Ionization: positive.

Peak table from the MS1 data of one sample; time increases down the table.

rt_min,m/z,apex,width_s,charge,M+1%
5.62,375.212,2.6e3,4,-,-
5.63,149.060,1.4e4,3,1,11
5.63,468.308,8.0e3,3,1,24
5.63,353.079,7.9e3,4,1,20
5.63,399.071,3.8e3,3,-,-
5.65,257.975,3.6e3,2,-,-
5.66,396.310,9.9e3,3,1,23
5.66,126.989,4.4e3,64,-,-
5.66,219.896,3.3e3,3,-,-
5.68,350.254,5.9e3,5,1,29
5.68,384.295,3.3e3,3,1,25
5.68,236.999,2.8e3,28,-,-
5.68,389.247,2.7e3,4,-,-
5.68,229.139,2.6e3,5,-,-
5.69,494.320,3.3e3,4,1,25
5.69,272.933,9.3e3,22,-,-
5.69,446.312,2.6e3,4,-,-
5.70,219.899,3.3e3,4,-,-
5.71,61.008,6.1e3,209,-,-
5.71,241.175,2.5e3,3,-,-
5.71,703.573,2.5e3,29,-,-
5.72,184.984,3.6e3,2,-,-
5.72,229.269,3.4e3,3,-,-
5.74,149.060,6.9e3,3,-,-
5.74,322.269,3.8e3,3,1,22
5.74,252.269,2.6e3,2,-,-
5.75,266.284,1.0e4,3,-,-
5.75,300.289,1.0e4,3,1,21
5.75,217.104,2.7e3,2,-,-
5.76,445.338,4.9e3,4,1,25
5.76,409.235,4.1e3,3,-,-
5.76,437.188,2.7e3,3,-,-
5.76,353.267,7.0e3,3,-,-
5.77,229.139,3.2e3,9,-,-
5.77,219.896,3.3e3,6,-,-
5.77,217.107,2.8e3,2,-,-
5.78,452.274,3.9e3,3,-,-
5.78,125.083,2.6e3,3,-,-
5.79,167.552,2.9e3,3,-,-
5.80,516.306,2.5e3,4,1,27
5.80,266.641,6.1e3,4,2,35
5.80,437.195,2.9e3,3,-,-
5.81,104.107,7.4e3,4,-,-
5.81,282.907,4.3e3,3,-,-
5.81,478.291,4.1e3,7,1,30
5.82,374.316,3.1e3,4,-,-
5.82,147.035,2.6e3,3,-,-
5.83,270.622,3.3e3,3,-,-
5.83,229.142,3.0e3,4,-,-
5.83,337.272,2.9e3,11,-,-
5.83,524.271,3.3e3,8,-,-
5.83,497.197,3.2e3,8,1,26
5.83,540.238,3.2e3,8,1,27
5.84,361.272,8.4e3,5,1,23
5.84,417.260,3.8e3,5,1,27
5.85,304.301,8.5e3,3,1,22
5.85,322.295,2.9e3,2,-,-
5.86,321.263,1.4e4,3,-,-
5.86,527.130,9.9e3,4,1,23
5.86,511.156,1.6e4,4,1,26
5.86,325.197,2.8e3,3,-,-
5.87,256.299,4.5e3,4,1,21
5.87,217.104,3.1e3,6,-,-
5.88,703.575,3.5e3,6,-,-
5.88,790.554,3.4e3,87,-,-
5.88,355.207,3.0e3,4,-,-
5.89,302.305,1.4e4,3,1,21
5.89,282.903,4.4e3,16,-,-
5.89,284.295,4.2e3,3,-,-
5.90,443.276,4.1e3,4,1,27
5.91,279.650,3.8e3,4,-,-
5.91,257.979,3.7e3,4,-,-
5.91,165.045,3.2e3,26,-,-
5.91,520.340,1.5e4,3,1,27
5.91,351.253,2.6e3,4,1,22
5.92,185.115,4.7e3,93,-,-
5.92,279.647,3.9e3,4,-,-
5.92,603.531,3.6e3,23,-,-
5.93,544.338,1.6e4,3,1,26
5.93,272.936,8.2e3,2,-,-
5.93,261.110,2.7e3,10,-,-
5.93,291.646,5.0e3,2,-,-
5.93,291.196,2.5e3,4,-,-
5.94,167.549,3.2e3,57,-,-
5.95,442.351,1.5e4,3,1,24
5.95,217.104,3.2e3,3,-,-
5.95,219.899,2.7e3,5,-,-
5.96,395.276,1.6e4,3,1,22
5.96,570.284,6.8e3,3,1,31
5.96,482.324,3.6e3,3,1,25
5.96,146.980,2.8e3,12,-,-
5.97,503.186,3.1e3,2,-,-
5.97,548.276,2.6e3,3,1,27
5.98,125.087,2.7e3,3,-,-
5.98,616.456,2.5e3,4,1,42
5.98,603.289,6.8e3,4,-,-
5.98,659.246,4.5e3,4,1,32
5.98,643.277,3.1e3,4,1,39
5.98,229.139,2.9e3,6,-,-
5.99,568.340,1.5e4,3,1,26
5.99,546.281,1.0e4,4,1,26
5.99,302.214,4.2e3,4,-,-
5.99,303.646,4.0e3,3,2,34
5.99,528.409,3.6e3,6,-,-
5.99,572.436,3.5e3,6,1,32
5.99,522.283,6.6e3,3,1,24
6.00,478.292,1.5e4,3,1,23
6.00,479.186,7.4e3,4,1,27
6.00,524.272,6.5e3,3,-,-
6.00,497.197,6.0e3,4,1,22
6.00,540.239,5.3e3,3,-,-
6.00,484.384,3.5e3,6,1,30
6.01,270.625,5.4e3,4,-,-
6.01,88.953,1.6e4,2,-,-
6.01,316.055,1.1e4,2,-,-
6.01,101.950,9.3e3,1,-,-
6.01,273.955,6.9e3,22,-,-
6.01,100.113,4.7e3,1,-,-
6.02,417.260,3.3e3,11,-,-
6.02,165.991,3.1e3,4,-,-
6.02,325.321,1.1e4,3,1,20
6.02,566.322,1.0e4,3,1,25
6.02,542.320,1.0e4,3,1,27
6.02,604.292,7.2e3,4,1,31
6.02,628.292,5.5e3,3,1,31
6.02,321.622,3.7e3,4,2,40
6.03,457.400,1.4e4,3,1,28
6.03,391.244,1.1e4,4,1,25
6.03,333.624,3.3e3,4,2,37
6.03,327.078,3.6e3,3,1,24
6.05,441.261,8.5e3,9,1,28
6.06,530.286,4.0e3,5,1,27
6.06,257.979,3.5e3,7,-,-
6.06,219.896,2.5e3,6,-,-
6.07,472.340,3.0e3,3,-,-
6.07,165.990,3.3e3,3,-,-
6.08,289.153,3.0e3,4,-,-
6.09,231.907,5.0e3,9,-,-
6.10,82.015,3.6e3,55,-,-
6.11,330.335,1.1e4,3,1,21
6.11,272.933,8.2e3,51,-,-
6.12,443.276,4.1e3,11,-,-
6.12,573.173,8.2e3,3,1,32
6.12,386.326,5.5e3,3,1,32
6.12,229.142,3.3e3,10,-,-
6.12,217.101,3.3e3,4,-,-
6.12,261.110,2.6e3,5,-,-
6.14,528.307,6.1e3,3,1,30
6.14,508.339,2.5e3,4,1,24
6.14,365.138,6.8e3,3,1,23
6.14,572.299,3.0e3,4,1,32
6.14,332.330,2.7e3,3,1,30
6.15,370.357,4.9e3,3,-,-
6.15,282.903,4.3e3,23,-,-
6.15,570.353,4.2e3,3,1,26
6.16,393.260,6.7e3,4,-,-
6.16,376.214,5.2e3,4,1,23
6.16,353.201,4.6e3,4,-,-
6.16,125.086,3.1e3,12,-,-
6.16,483.155,2.5e3,4,1,25
6.16,358.205,9.5e3,4,-,-
6.16,319.223,7.6e3,4,1,20
6.16,261.223,4.1e3,5,-,-
6.17,335.188,1.3e4,4,1,18
6.17,317.179,9.5e3,4,-,-
6.17,342.226,5.0e3,4,-,-
6.17,301.075,3.8e3,61,-,-
6.17,465.146,3.4e3,5,1,26
6.17,243.210,2.5e3,2,-,-
6.17,286.310,8.3e3,4,1,21
6.18,104.107,8.7e3,4,-,-
6.18,518.319,5.6e3,3,1,26
6.18,268.301,4.6e3,3,-,-
6.18,580.292,2.7e3,4,1,31
6.18,664.467,2.9e3,2,-,-
6.19,340.320,3.5e3,3,1,27
6.19,273.955,2.9e3,3,-,-
6.20,257.210,4.7e3,3,-,-
6.20,259.631,3.5e3,4,2,25
6.21,359.176,5.8e3,2,1,26
6.21,229.139,3.2e3,12,-,-
6.21,339.288,1.1e4,6,-,-
6.21,370.355,5.1e3,72,-,-
6.21,502.288,3.0e3,6,-,-
6.22,502.293,3.0e3,4,1,26
6.22,217.104,3.6e3,3,-,-
6.22,884.592,3.0e3,3,1,43
6.22,437.190,2.8e3,8,1,29
6.22,475.214,2.6e3,6,-,-
6.23,168.023,2.9e3,37,-,-
6.24,840.566,7.4e3,3,1,49
6.24,285.221,3.5e3,3,-,-
6.24,504.307,2.8e3,3,1,33
6.24,412.344,2.5e3,3,-,-
6.25,332.328,8.6e3,3,1,25
6.25,125.086,3.5e3,8,-,-
6.25,356.353,3.4e3,4,-,-
6.25,256.954,3.2e3,40,-,-
6.25,257.975,3.1e3,7,-,-
6.25,398.324,2.7e3,2,-,-
